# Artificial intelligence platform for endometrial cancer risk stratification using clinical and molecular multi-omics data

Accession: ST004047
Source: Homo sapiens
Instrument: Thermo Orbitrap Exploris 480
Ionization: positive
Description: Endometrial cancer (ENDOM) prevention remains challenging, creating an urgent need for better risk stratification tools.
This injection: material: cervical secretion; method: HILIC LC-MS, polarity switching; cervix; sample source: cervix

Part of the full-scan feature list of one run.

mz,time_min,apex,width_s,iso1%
413.323,0.43,1.8e6,4,25
464.371,0.43,1.2e6,3,-
401.266,0.43,1.2e6,3,-
525.252,0.43,1.1e6,4,37
493.280,0.43,6.7e5,3,-
459.266,0.43,5.6e5,3,-
482.381,0.43,4.5e5,3,-
429.318,0.44,4.2e6,3,-
407.337,0.44,3.6e6,3,-
457.349,0.44,2.8e6,3,27
445.291,0.44,1.6e6,3,-
473.324,0.44,1.1e6,3,-
387.136,0.44,6.8e5,3,-
357.147,0.44,6.2e5,3,-
385.178,0.44,5.5e5,3,-
373.121,0.44,5.2e5,3,-
501.375,0.46,2.9e6,2,-
517.348,0.46,1.7e6,5,-
468.389,0.47,4.5e6,3,-
512.415,0.48,4.4e6,3,-
73.941,0.48,4.2e6,3,-
78.724,0.48,3.6e6,3,-
648.462,0.48,3.3e6,3,-
78.835,0.48,2.2e6,3,-
348.256,0.48,2.2e6,3,-
721.503,0.48,1.6e6,3,-
569.412,0.48,1.5e6,3,-
81.839,0.48,1.4e6,3,-
698.497,0.49,4.5e6,3,58
541.381,0.49,4.4e6,3,-
513.349,0.49,4.3e6,3,-
647.458,0.49,4.1e6,3,-
366.322,0.49,4.1e6,4,-
566.439,0.49,3.5e6,3,-
355.070,0.49,3.3e6,3,-
477.463,0.49,3.3e6,3,-
670.468,0.49,2.8e6,3,-
396.420,0.49,2.7e6,3,-
383.331,0.49,2.5e6,5,-
251.047,0.49,2.4e6,4,-
487.333,0.49,2.3e6,3,-
647.423,0.49,2.2e6,3,-
615.498,0.49,2.0e6,4,-
371.101,0.49,2.0e6,3,-
515.328,0.49,1.9e6,3,-
299.062,0.49,1.8e6,3,-
601.519,0.49,1.6e6,3,-
520.432,0.49,1.6e6,2,-
259.170,0.49,1.2e6,3,-
682.362,0.49,1.2e6,3,-
603.533,0.49,1.1e6,3,-
223.064,0.49,9.9e5,4,-
599.502,0.49,9.7e5,3,-
368.389,0.50,3.9e6,3,-
374.341,0.50,3.8e6,3,-
473.282,0.50,3.6e6,3,-
501.348,0.50,3.4e6,3,-
457.286,0.50,3.3e6,3,-
370.331,0.50,3.1e6,3,-
446.398,0.50,3.1e6,3,-
203.086,0.50,2.6e6,5,-
443.271,0.50,2.3e6,5,-
506.454,0.50,1.9e6,4,-
219.175,0.50,1.4e6,10,-
661.227,0.51,4.5e6,3,-
387.208,0.51,3.2e6,3,-
547.269,0.51,3.1e6,3,-
324.846,0.51,3.0e6,3,-
324.326,0.51,2.9e6,4,-
263.128,0.51,2.9e6,3,-
643.345,0.51,2.1e6,3,-
392.254,0.52,4.3e6,3,-
478.462,0.52,3.9e6,3,-
450.430,0.52,3.0e6,3,-
242.248,0.52,3.0e6,3,-
450.334,0.52,2.6e6,3,-
349.358,0.52,2.3e6,3,-
286.253,0.52,1.9e6,3,-
262.253,0.52,1.7e6,5,-
314.305,0.52,1.7e6,4,-
422.401,0.52,1.5e6,4,-
165.091,0.52,1.4e6,7,-
302.186,0.53,4.2e6,3,-
275.176,0.53,3.7e6,3,-
406.367,0.53,3.5e6,3,-
391.341,0.53,3.1e6,4,-
358.249,0.53,3.0e6,3,-
321.326,0.53,2.7e6,3,-
420.383,0.53,2.6e6,3,-
94.066,0.53,1.8e6,3,-
424.381,0.53,1.8e6,5,-
411.180,0.53,1.6e6,5,-
316.284,0.54,4.3e6,3,-
195.123,0.54,4.3e6,3,-
394.352,0.54,4.2e6,3,-
378.337,0.54,3.9e6,3,-
184.170,0.54,3.4e6,7,-
248.128,0.54,3.4e6,4,-
577.530,0.54,3.0e6,3,-
212.201,0.54,3.0e6,3,-
